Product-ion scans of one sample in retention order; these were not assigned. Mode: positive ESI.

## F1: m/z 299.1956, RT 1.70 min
strong (>30%): 187.0007 299.1944
medium (5-30%): 130.9380 215.1619 243.0671 264.2672 281.2628 282.2792
weak (<5%): 57.0735 67.0593 81.0733 96.9502 138.1319 150.0280 151.0297 152.1455 180.1757 189.0861

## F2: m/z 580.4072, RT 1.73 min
strong (>30%): 522.3552
medium (5-30%): 184.0734 301.1412 302.1449 580.4016
weak (<5%): 504.3527

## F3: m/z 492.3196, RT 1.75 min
strong (>30%): 363.1725 419.2357 475.2980 492.3233
medium (5-30%): 214.2563 251.0464 307.1071 397.2480
weak (<5%): 449.2236

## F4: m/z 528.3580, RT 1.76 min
strong (>30%): 528.3652
medium (5-30%): 339.2838 343.2975 387.2953 469.2870 469.3085 510.2914 511.4035
weak (<5%): 161.0239 250.1721 282.2939 301.1412 387.2758 425.2680 425.2812 431.2084 468.2108 469.2656

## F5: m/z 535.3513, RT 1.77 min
strong (>30%): 59.0622 414.9456 419.2349 475.2997 476.2339 518.2549
medium (5-30%): 86.0977 87.0995 104.1059 199.1118 251.0462 251.0607 363.1736 450.1270 475.2401 517.2786 518.2341 518.2751

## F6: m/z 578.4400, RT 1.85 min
strong (>30%): 282.2767 300.2896 457.2008 518.2568 578.4407
weak (<5%): 192.9544 252.2738 301.1336 475.2214 517.1631 518.3029

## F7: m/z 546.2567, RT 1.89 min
strong (>30%): 546.2574
medium (5-30%): 487.2641 503.2173 518.2700
weak (<5%): 161.9609 179.9818 268.2655 268.2930 321.1955 321.2314 367.3011 440.2294 444.2262 449.3806 457.2009 486.2793 518.2496 529.3820

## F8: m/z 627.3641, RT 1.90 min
strong (>30%): 349.2104 510.3622 627.3625
medium (5-30%): 301.1416 325.2098 543.3249 543.3470 609.3366 609.3718 610.3559
weak (<5%): 104.1052 282.2870 346.2553 347.2041 349.2335 542.3206

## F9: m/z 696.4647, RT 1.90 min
strong (>30%): 522.3549 619.2974 696.4611
medium (5-30%): 184.0755 282.2751 300.2953 473.2688 510.3925 522.3845 532.3482 581.5412 619.2769 636.4243 679.3215 679.4181 679.5203
weak (<5%): 638.4466 679.3603

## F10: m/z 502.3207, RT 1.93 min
strong (>30%): 459.2472 485.2903
medium (5-30%): 133.1011 189.1111 339.2897 441.2356 443.2518
weak (<5%): 149.0943 171.1007 195.0051 337.1970 361.2679 379.2767

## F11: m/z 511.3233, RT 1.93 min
strong (>30%): 184.0730 185.0756 493.3483
medium (5-30%): 104.1075 105.1112 124.9995 328.2920 509.7322
weak (<5%): 86.0977 258.1095 434.2747

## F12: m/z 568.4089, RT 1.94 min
strong (>30%): 510.3551
medium (5-30%): 184.0726 492.3440 568.4080
weak (<5%): 104.1069

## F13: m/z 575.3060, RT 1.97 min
strong (>30%): 149.0243 184.0736 205.0834 206.0909 279.1601 280.1618 297.2378 493.3518
medium (5-30%): 59.0637 150.0244 301.1372 367.2766 514.2577 533.3286
weak (<5%): 558.3522

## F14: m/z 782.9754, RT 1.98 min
strong (>30%): 510.3485 510.3787 782.9784
medium (5-30%): 184.0694 492.3329 529.3408 532.3541 533.3221
weak (<5%): 511.3651

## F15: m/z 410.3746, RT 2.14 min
strong (>30%): 410.3722
medium (5-30%): 59.0624 369.2135
weak (<5%): 88.1152 132.1087 132.1357 168.9999 281.1312 309.2214 327.1609 352.3165 357.2920 375.3186 392.3078 392.3586 393.2308 393.2636 393.2939

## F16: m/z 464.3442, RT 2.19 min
strong (>30%): 292.3006 310.3115 446.3042
medium (5-30%): 390.2765
weak (<5%): 155.0102 173.0208 421.2746 462.8380

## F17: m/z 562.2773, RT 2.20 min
strong (>30%): 441.2078 502.2621
medium (5-30%): 503.2527
weak (<5%): 161.9627 284.3004 459.2178 459.2316 501.1638

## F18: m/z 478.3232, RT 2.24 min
strong (>30%): 377.2012 478.3287
medium (5-30%): 58.0699 88.1138 343.2011 344.2006 418.2272 429.2509 443.2721 443.3421
weak (<5%): 59.0616 85.0330 95.0877 167.9925 193.1030 311.2127 337.2696 418.2753

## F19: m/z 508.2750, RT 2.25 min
strong (>30%): 508.2772
medium (5-30%): 367.2845 447.2250
weak (<5%): 104.1089 167.9804 184.0724 435.2211 465.2431 473.2645 491.2927

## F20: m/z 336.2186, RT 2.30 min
strong (>30%): 295.1945
medium (5-30%): 336.2218
weak (<5%): 163.1157 318.2837 319.2916

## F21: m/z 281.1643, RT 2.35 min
strong (>30%): 149.0229 150.0265 151.0280
medium (5-30%): 206.0882 207.0901 281.1660
weak (<5%): 121.0286 122.0303 123.0349 205.0879

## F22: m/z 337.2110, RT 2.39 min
strong (>30%): 59.0630
medium (5-30%): 279.0958
weak (<5%): 254.1498 280.2949 310.3158

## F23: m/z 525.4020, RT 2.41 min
strong (>30%): 184.0732 507.3639
medium (5-30%): 104.1071 105.1101 185.0759 342.3080
weak (<5%): 86.0973 125.0006 258.1092 448.2889 523.7084

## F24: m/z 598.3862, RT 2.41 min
strong (>30%): 473.3214 598.3883
medium (5-30%): 133.1020 235.1470 237.1628 249.1658 251.1812 265.1591 267.1705 301.1350 353.2205 383.2394 397.2664 485.3205 503.3259 515.3304 580.5226 581.4709

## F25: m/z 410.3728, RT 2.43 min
strong (>30%): 59.0622 132.1371 328.2284 410.3710
medium (5-30%): 86.1009 150.0286 155.1233 309.1932 321.2032 392.3415 393.2367 393.2563 393.2954
weak (<5%): 149.0207 309.1498 353.3161 392.3247 393.3192

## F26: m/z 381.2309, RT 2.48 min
strong (>30%): 321.2094
medium (5-30%): 289.2513
weak (<5%): 271.2409 322.2104 339.2222

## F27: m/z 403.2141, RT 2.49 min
strong (>30%): 321.2120 403.2125
medium (5-30%): 343.1970 362.2346
weak (<5%): 59.0631

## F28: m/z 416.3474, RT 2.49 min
strong (>30%): 59.0624 416.3474
medium (5-30%): 381.3326 399.2498 399.3367
weak (<5%): 121.0999 135.1170 181.1532 185.1184 191.1507 275.1810 297.2807 353.3454 356.2392 367.3102 381.2467 381.2963 399.3527

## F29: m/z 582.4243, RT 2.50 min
strong (>30%): 524.3713
medium (5-30%): 184.0742 300.2852 582.4214
weak (<5%): 104.1091 237.1624 419.3302 459.2355 506.3630 522.2651 539.2708

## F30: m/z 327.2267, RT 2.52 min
strong (>30%): 327.2273
weak (<5%): 59.0645 62.0615 77.0418 98.9824 151.0512 152.0625 174.9941 208.2024 215.0231 228.0973 233.0347 251.0013 251.0477 282.2782 292.2888 309.3030 310.2737

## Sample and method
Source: Mus musculus
This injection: material: sciatic nerve; treatment: high-fat diet, diet reversed to control; strain: C57BL/6; time: 24 weeks of age
Dataset: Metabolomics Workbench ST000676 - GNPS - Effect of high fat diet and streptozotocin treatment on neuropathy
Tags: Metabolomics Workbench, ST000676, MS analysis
